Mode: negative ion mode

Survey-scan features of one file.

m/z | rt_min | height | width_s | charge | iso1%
648.857 | 0.74 | 3.4e1 | 4 | - | -
228.971 | 0.74 | 3.0e1 | 3 | - | -
768.832 | 0.74 | 1.1e1 | 2 | - | -
1290.462 | 0.78 | 4.4e1 | 2 | - | -
199.911 | 0.86 | 2.5e1 | 4 | - | -
353.095 | 0.88 | 4.3e1 | 3 | - | -
517.144 | 0.88 | 3.6e1 | 3 | - | -
1019.153 | 0.90 | 2.6e1 | 3 | - | -
103.920 | 0.91 | 1.6e1 | 2 | - | -
607.079 | 0.93 | 3.2e1 | 4 | - | -
129.021 | 0.95 | 4.8e1 | 4 | - | -
101.025 | 0.95 | 3.5e1 | 5 | - | -
957.081 | 0.97 | 4.8e1 | 5 | - | -
549.067 | 0.97 | 3.8e1 | 4 | - | -
318.741 | 0.98 | 4.4e1 | 3 | - | -
738.941 | 0.99 | 4.5e1 | 4 | - | -
368.818 | 1.00 | 4.8e1 | 2 | - | -
226.809 | 1.00 | 2.3e1 | 6 | - | -
567.054 | 1.01 | 3.5e1 | 9 | - | -
247.848 | 1.01 | 2.7e1 | 6 | - | -
248.856 | 1.01 | 2.4e1 | 4 | - | -
163.063 | 1.01 | 2.3e1 | 6 | - | -
504.728 | 1.01 | 2.2e1 | 4 | - | -
306.897 | 1.01 | 2.0e1 | 5 | - | -
651.044 | 1.02 | 3.3e1 | 5 | - | -
149.048 | 1.02 | 1.9e1 | 5 | - | -
146.045 | 1.02 | 1.9e1 | 4 | - | -
394.944 | 1.02 | 1.5e1 | 3 | - | -
288.998 | 1.02 | 1.2e1 | 4 | - | -
627.928 | 1.03 | 1.8e1 | 5 | - | -
173.009 | 1.04 | 4.5e1 | 9 | - | -
270.843 | 1.04 | 3.4e1 | 5 | - | -
716.929 | 1.04 | 1.9e1 | 4 | - | -
145.013 | 1.04 | 1.6e1 | 4 | - | -
134.915 | 1.04 | 1.1e1 | 4 | - | -
234.887 | 1.05 | 3.3e1 | 6 | - | -
617.964 | 1.05 | 2.5e1 | 8 | - | -
549.054 | 1.06 | 1.9e1 | 4 | - | -
346.826 | 1.06 | 1.3e1 | 5 | - | -
618.977 | 1.07 | 2.0e1 | 6 | - | -
